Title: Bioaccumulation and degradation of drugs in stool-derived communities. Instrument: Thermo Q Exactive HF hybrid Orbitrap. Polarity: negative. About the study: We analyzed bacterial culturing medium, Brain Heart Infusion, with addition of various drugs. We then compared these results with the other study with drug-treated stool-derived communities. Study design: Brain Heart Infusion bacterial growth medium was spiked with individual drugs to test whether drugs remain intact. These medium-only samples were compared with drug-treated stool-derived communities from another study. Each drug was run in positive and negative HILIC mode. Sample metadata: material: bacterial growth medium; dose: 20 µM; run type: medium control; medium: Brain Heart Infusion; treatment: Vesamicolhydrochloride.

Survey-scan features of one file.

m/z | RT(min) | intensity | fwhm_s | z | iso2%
123.008 | 0.42 | 1.1e6 | 2 | - | -
153.022 | 0.42 | 1.0e6 | 2 | - | -
181.050 | 0.42 | 9.9e5 | 2 | - | -
186.040 | 0.42 | 9.9e5 | 1 | - | -
79.956 | 0.42 | 9.9e5 | 2 | - | -
217.018 | 0.42 | 9.7e5 | 2 | - | -
174.056 | 0.42 | 9.5e5 | 2 | - | -
176.998 | 0.42 | 9.3e5 | 2 | - | -
226.018 | 0.42 | 9.2e5 | 2 | - | -
223.020 | 0.42 | 9.2e5 | 2 | - | -
277.184 | 0.42 | 8.9e5 | 2 | 1 | -
459.281 | 0.42 | 8.5e5 | 2 | - | -
249.153 | 0.42 | 8.2e5 | 1 | - | -
209.004 | 0.42 | 8.0e5 | 2 | - | -
291.200 | 0.42 | 7.7e5 | 2 | 1 | -
172.991 | 0.42 | 7.6e5 | 1 | - | -
215.038 | 0.42 | 7.5e5 | 2 | - | -
428.186 | 0.42 | 7.4e5 | 2 | 1 | -
299.161 | 0.42 | 7.3e5 | 2 | - | -
313.177 | 0.42 | 7.0e5 | 2 | - | -
241.010 | 0.42 | 6.9e5 | 2 | - | -
224.935 | 0.42 | 6.9e5 | 1 | - | -
191.013 | 0.42 | 6.6e5 | 2 | - | -
201.022 | 0.42 | 6.6e5 | 2 | - | -
214.108 | 0.42 | 6.5e5 | 2 | - | -
172.080 | 0.42 | 6.4e5 | 2 | - | -
153.019 | 0.42 | 6.2e5 | 2 | - | -
228.160 | 0.42 | 5.4e5 | 2 | - | -
190.897 | 0.42 | 5.2e5 | 1 | - | -
128.996 | 0.42 | 5.1e5 | 2 | - | -
305.216 | 0.42 | 5.0e5 | 3 | - | -
92.995 | 0.42 | 4.7e5 | 2 | - | -
179.035 | 0.42 | 4.4e5 | 3 | - | -
273.017 | 0.42 | 4.4e5 | 3 | - | -
205.029 | 0.42 | 4.4e5 | 2 | - | -
354.240 | 0.42 | 4.3e5 | 2 | - | -
230.013 | 0.42 | 4.1e5 | 2 | - | -
214.145 | 0.42 | 4.1e5 | 2 | - | -
109.029 | 0.42 | 4.0e5 | 2 | - | -
173.093 | 0.42 | 3.9e5 | 2 | - | -
157.872 | 0.42 | 3.5e5 | 2 | - | -
262.145 | 0.42 | 3.5e5 | 2 | - | -
207.008 | 0.42 | 3.5e5 | 1 | - | -
260.096 | 0.42 | 3.4e5 | 2 | - | -
132.029 | 0.42 | 2.9e5 | 7 | - | -
219.008 | 0.42 | 2.8e5 | 2 | - | -
144.943 | 0.42 | 2.6e5 | 9 | - | -
251.015 | 0.42 | 2.4e5 | 1 | - | -
192.928 | 0.42 | 2.4e5 | 9 | - | -
221.024 | 0.42 | 2.4e5 | 2 | - | -
301.012 | 0.42 | 2.4e5 | 3 | - | -
239.015 | 0.42 | 2.4e5 | 2 | - | -
331.023 | 0.42 | 2.4e5 | 2 | - | -
188.071 | 0.42 | 2.3e5 | 2 | - | -
182.007 | 0.42 | 2.2e5 | 2 | - | -
173.023 | 0.42 | 2.2e5 | 3 | - | -
283.021 | 0.42 | 2.2e5 | 3 | - | -
315.028 | 0.42 | 2.1e5 | 4 | - | -
267.010 | 0.42 | 2.1e5 | 2 | - | -
313.032 | 0.42 | 2.1e5 | 2 | - | -
317.006 | 0.42 | 2.1e5 | 2 | - | -
171.007 | 0.42 | 2.1e5 | 2 | - | -
141.016 | 0.42 | 2.0e5 | 2 | - | -
333.018 | 0.42 | 2.0e5 | 4 | - | -
483.103 | 0.42 | 2.0e5 | 2 | - | -
281.026 | 0.42 | 2.0e5 | 2 | - | -
253.030 | 0.42 | 1.9e5 | 2 | - | -
349.013 | 0.42 | 1.9e5 | 3 | - | -
311.169 | 0.42 | 1.9e5 | 4 | - | -
299.016 | 0.42 | 1.9e5 | 3 | - | -
269.006 | 0.42 | 1.8e5 | 3 | - | -
165.066 | 0.42 | 1.8e5 | 5 | - | -
236.999 | 0.42 | 1.8e5 | 2 | - | -
240.124 | 0.42 | 1.7e5 | 5 | - | -
271.021 | 0.42 | 1.7e5 | 6 | - | -
347.034 | 0.42 | 1.7e5 | 3 | - | -
268.130 | 0.42 | 1.7e5 | 1 | - | -
363.029 | 0.42 | 1.6e5 | 3 | - | -
224.999 | 0.42 | 1.6e5 | 3 | - | -
190.981 | 0.42 | 1.6e5 | 2 | - | -
204.993 | 0.42 | 1.6e5 | 2 | - | -
369.019 | 0.42 | 1.5e5 | 2 | - | -
257.006 | 0.42 | 1.5e5 | 6 | - | -
249.019 | 0.42 | 1.5e5 | 2 | - | -
265.031 | 0.42 | 1.5e5 | 2 | - | -
259.192 | 0.42 | 1.5e5 | 3 | - | -
200.998 | 0.42 | 1.5e5 | 2 | - | -
152.996 | 0.42 | 1.5e5 | 3 | - | -
325.185 | 0.42 | 1.4e5 | 4 | - | -
207.931 | 0.42 | 1.4e5 | 2 | - | -
119.024 | 0.42 | 1.4e5 | 2 | - | -
135.006 | 0.42 | 1.4e5 | 2 | - | -
319.002 | 0.42 | 1.4e5 | 5 | - | -
160.040 | 0.42 | 1.4e5 | 3 | - | -
157.011 | 0.42 | 1.4e5 | 3 | - | -
351.029 | 0.42 | 1.4e5 | 3 | - | -
303.028 | 0.42 | 1.3e5 | 5 | - | -
162.982 | 0.42 | 1.3e5 | 18 | - | -
179.082 | 0.42 | 1.3e5 | 2 | - | -
235.926 | 0.43 | 1.1e6 | 2 | - | -
